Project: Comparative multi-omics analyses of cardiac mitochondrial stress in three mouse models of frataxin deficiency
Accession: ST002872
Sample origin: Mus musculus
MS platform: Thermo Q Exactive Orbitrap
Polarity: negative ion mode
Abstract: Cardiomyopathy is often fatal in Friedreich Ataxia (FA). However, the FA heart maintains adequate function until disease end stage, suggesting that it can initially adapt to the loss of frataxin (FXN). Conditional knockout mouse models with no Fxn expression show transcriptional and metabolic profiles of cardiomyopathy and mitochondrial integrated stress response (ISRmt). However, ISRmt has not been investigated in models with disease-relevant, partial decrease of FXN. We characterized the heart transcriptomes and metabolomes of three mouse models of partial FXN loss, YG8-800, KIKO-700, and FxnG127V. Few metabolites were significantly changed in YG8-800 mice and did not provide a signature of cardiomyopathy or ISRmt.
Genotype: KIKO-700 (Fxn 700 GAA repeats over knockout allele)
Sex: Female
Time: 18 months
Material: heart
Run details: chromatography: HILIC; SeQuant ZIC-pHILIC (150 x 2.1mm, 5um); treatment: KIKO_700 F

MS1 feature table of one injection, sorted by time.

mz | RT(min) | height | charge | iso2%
166.054 | 11.95 | 1.9e4 | - | -
554.113 | 11.97 | 1.1e5 | - | -
478.090 | 11.97 | 6.9e4 | - | -
351.070 | 11.97 | 6.4e4 | - | -
261.001 | 11.97 | 4.0e4 | - | -
281.045 | 11.97 | 3.5e4 | - | -
318.059 | 11.97 | 3.5e4 | - | -
335.012 | 11.97 | 3.4e4 | - | -
122.976 | 11.97 | 2.5e4 | - | -
432.102 | 11.97 | 2.3e4 | - | -
197.056 | 11.97 | 1.6e4 | - | -
132.982 | 11.97 | 1.4e4 | - | -
300.049 | 11.99 | 1.1e5 | - | -
150.991 | 11.99 | 5.0e4 | - | -
558.997 | 11.99 | 3.5e4 | - | -
150.042 | 11.99 | 2.7e4 | - | -
228.965 | 11.99 | 2.6e4 | - | -
386.984 | 11.99 | 2.5e4 | - | -
149.988 | 11.99 | 2.5e4 | - | -
348.909 | 11.99 | 2.5e4 | - | -
327.114 | 11.99 | 1.8e4 | - | -
128.046 | 11.99 | 1.8e4 | - | -
195.041 | 11.99 | 1.7e4 | - | -
272.930 | 11.99 | 1.6e4 | - | -
333.023 | 11.99 | 1.6e4 | - | -
89.047 | 11.99 | 1.4e4 | - | -
144.045 | 11.99 | 1.4e4 | - | -
138.039 | 11.99 | 1.4e4 | - | -
221.025 | 12.01 | 1.3e5 | - | -
518.069 | 12.01 | 1.1e5 | - | -
384.976 | 12.01 | 5.7e4 | - | -
334.007 | 12.01 | 5.7e4 | - | -
154.026 | 12.01 | 4.4e4 | - | -
296.021 | 12.01 | 4.2e4 | - | -
234.002 | 12.01 | 3.9e4 | - | -
268.937 | 12.01 | 2.9e4 | - | -
529.117 | 12.01 | 2.8e4 | - | -
164.994 | 12.01 | 2.5e4 | - | -
113.989 | 12.01 | 1.9e4 | - | -
185.045 | 12.01 | 1.8e4 | - | -
486.043 | 12.01 | 1.7e4 | - | -
137.003 | 12.01 | 1.7e4 | - | -
110.044 | 12.01 | 1.3e4 | - | -
258.038 | 12.03 | 9.9e4 | - | -
170.997 | 12.03 | 6.9e4 | - | -
260.089 | 12.03 | 4.2e4 | - | -
157.014 | 12.03 | 3.9e4 | - | -
250.973 | 12.03 | 3.9e4 | - | -
506.021 | 12.03 | 3.7e4 | - | -
731.010 | 12.03 | 2.7e4 | - | -
267.990 | 12.03 | 2.5e4 | - | -
430.052 | 12.03 | 2.0e4 | - | -
351.006 | 12.03 | 1.9e4 | - | -
268.983 | 12.05 | 8.7e4 | - | -
366.966 | 12.05 | 7.2e4 | - | -
709.029 | 12.05 | 6.8e4 | - | -
271.931 | 12.05 | 5.9e4 | - | -
472.062 | 12.05 | 5.5e4 | - | -
85.757 | 12.05 | 3.2e4 | - | -
423.007 | 12.05 | 3.0e4 | - | -
468.032 | 12.05 | 2.5e4 | - | -
403.988 | 12.05 | 2.4e4 | - | -
326.988 | 12.05 | 2.3e4 | - | -
130.014 | 12.05 | 2.3e4 | - | -
217.119 | 12.05 | 2.3e4 | - | -
179.997 | 12.05 | 2.1e4 | - | -
254.013 | 12.05 | 1.9e4 | - | -
162.077 | 12.05 | 1.9e4 | - | -
371.019 | 12.05 | 1.9e4 | - | -
154.993 | 12.05 | 1.6e4 | - | -
143.054 | 12.05 | 1.6e4 | - | -
71.014 | 12.07 | 9.2e4 | - | -
538.978 | 12.07 | 6.9e4 | - | -
390.044 | 12.07 | 6.0e4 | - | -
573.039 | 12.07 | 4.6e4 | - | -
211.001 | 12.07 | 4.3e4 | - | -
595.021 | 12.07 | 3.7e4 | - | -
303.048 | 12.07 | 3.1e4 | - | -
268.974 | 12.07 | 2.6e4 | - | -
154.975 | 12.07 | 2.5e4 | - | -
119.025 | 12.07 | 2.2e4 | - | -
192.988 | 12.07 | 2.0e4 | - | -
154.014 | 12.09 | 6.7e4 | - | -
328.995 | 12.09 | 4.3e4 | - | -
475.062 | 12.09 | 4.2e4 | - | -
310.994 | 12.09 | 4.1e4 | - | -
174.031 | 12.09 | 2.7e4 | - | -
828.066 | 12.09 | 2.4e4 | - | -
185.118 | 12.09 | 2.1e4 | - | -
311.015 | 12.09 | 1.7e4 | - | -
730.077 | 12.11 | 1.3e5 | 1 | -
415.041 | 12.11 | 9.8e4 | - | -
170.949 | 12.11 | 5.0e4 | - | -
135.031 | 12.11 | 4.1e4 | - | -
171.041 | 12.11 | 4.0e4 | - | -
924.071 | 12.11 | 2.9e4 | - | -
125.900 | 12.11 | 2.1e4 | - | -
110.001 | 12.11 | 2.1e4 | - | -
576.074 | 12.11 | 1.7e4 | - | -
752.059 | 12.13 | 6.8e4 | - | -
180.030 | 12.13 | 4.7e4 | - | -
174.047 | 12.13 | 3.4e4 | - | -
137.940 | 12.13 | 1.5e4 | - | -
193.062 | 12.13 | 1.5e4 | - | -
92.034 | 12.13 | 1.3e4 | - | -
171.066 | 12.15 | 6.5e4 | - | -
150.001 | 12.15 | 3.8e4 | - | -
175.038 | 12.15 | 2.8e4 | - | -
177.048 | 12.15 | 2.3e4 | - | -
138.980 | 12.15 | 2.2e4 | - | -
175.051 | 12.15 | 2.1e4 | - | -
136.991 | 12.15 | 2.1e4 | - | -
140.017 | 12.15 | 2.0e4 | - | -
157.025 | 12.15 | 1.9e4 | - | -
97.029 | 12.15 | 1.9e4 | - | -
448.113 | 12.18 | 3.7e4 | - | -
76.012 | 12.18 | 2.7e4 | - | -
368.036 | 12.18 | 2.2e4 | - | -
404.059 | 12.18 | 2.0e4 | - | -
197.045 | 12.18 | 1.4e4 | - | -
112.040 | 12.20 | 1.1e5 | - | -
179.014 | 12.20 | 9.6e4 | - | -
182.013 | 12.20 | 3.4e4 | - | -
131.054 | 12.20 | 2.0e4 | - | -
404.989 | 12.20 | 1.8e4 | - | -
111.045 | 12.20 | 1.7e4 | - | -
382.042 | 12.22 | 9.8e4 | - | -
580.046 | 12.22 | 5.8e4 | - | -
174.101 | 12.22 | 1.8e4 | - | -
352.082 | 12.22 | 1.6e4 | - | -
189.052 | 12.22 | 1.5e4 | - | -
366.067 | 12.24 | 6.3e4 | - | -
222.015 | 12.24 | 3.8e4 | - | -
384.078 | 12.24 | 3.2e4 | - | -
404.023 | 12.24 | 3.2e4 | - | -
273.966 | 12.24 | 2.3e4 | - | -
168.067 | 12.24 | 1.9e4 | - | -
191.035 | 12.24 | 1.9e4 | - | -
136.892 | 12.24 | 1.8e4 | - | -
195.041 | 12.24 | 1.6e4 | - | -
427.088 | 12.24 | 1.6e4 | - | -
253.093 | 12.24 | 1.5e4 | - | -
192.018 | 12.26 | 1.1e5 | - | -
421.063 | 12.26 | 4.0e4 | - | -
165.055 | 12.26 | 1.3e4 | - | -
515.055 | 12.28 | 4.7e4 | - | -
156.001 | 12.28 | 1.7e4 | - | -
114.030 | 12.28 | 1.6e4 | - | -
232.010 | 12.30 | 1.0e5 | - | -
127.999 | 12.30 | 8.0e4 | - | -
125.900 | 12.30 | 2.4e4 | - | -
533.066 | 12.30 | 2.1e4 | - | -
314.013 | 12.30 | 1.4e4 | - | -
100.012 | 12.30 | 1.4e4 | - | -
637.057 | 12.33 | 3.9e4 | - | -
120.981 | 12.33 | 3.3e4 | - | -
508.011 | 12.33 | 2.8e4 | - | -
203.067 | 12.33 | 2.6e4 | - | -
659.039 | 12.33 | 2.0e4 | - | -
153.055 | 12.33 | 1.8e4 | - | -
133.041 | 12.33 | 1.8e4 | - | -
147.035 | 12.33 | 1.8e4 | - | -
273.038 | 12.33 | 1.8e4 | - | -
853.050 | 12.33 | 1.7e4 | - | -
189.040 | 12.33 | 1.5e4 | - | -
129.970 | 12.33 | 1.4e4 | - | -
145.014 | 12.35 | 1.1e5 | - | -
83.014 | 12.35 | 4.1e4 | - | -
116.934 | 12.35 | 3.3e4 | - | -
191.010 | 12.35 | 3.1e4 | - | -
277.057 | 12.35 | 2.2e4 | - | -
139.023 | 12.35 | 1.6e4 | - | -
129.023 | 12.35 | 1.2e4 | - | -
85.029 | 12.37 | 1.2e5 | - | -
168.991 | 12.37 | 6.3e4 | - | -
448.004 | 12.37 | 5.9e4 | - | -
453.065 | 12.37 | 5.8e4 | 1 | -
387.117 | 12.37 | 4.7e4 | - | -
391.032 | 12.37 | 3.3e4 | - | -
130.998 | 12.37 | 2.9e4 | - | -
299.006 | 12.37 | 1.9e4 | - | -
408.046 | 12.37 | 1.8e4 | - | -
130.060 | 12.37 | 1.8e4 | - | -
670.057 | 12.37 | 1.8e4 | - | -
180.041 | 12.37 | 1.6e4 | - | -
228.944 | 12.37 | 1.5e4 | - | -
253.050 | 12.39 | 8.6e4 | - | -
99.006 | 12.39 | 7.2e4 | - | -
379.028 | 12.39 | 3.5e4 | - | -
325.031 | 12.39 | 3.4e4 | - | -
165.040 | 12.41 | 1.2e5 | - | -
435.054 | 12.41 | 8.6e4 | - | -
127.999 | 12.41 | 8.1e4 | - | -
361.018 | 12.41 | 6.9e4 | - | -
628.055 | 12.41 | 5.9e4 | - | -
174.992 | 12.41 | 5.4e4 | - | -
150.001 | 12.41 | 3.7e4 | - | -
261.016 | 12.41 | 3.6e4 | - | -
186.041 | 12.41 | 3.4e4 | - | -
147.036 | 12.41 | 2.5e4 | - | -
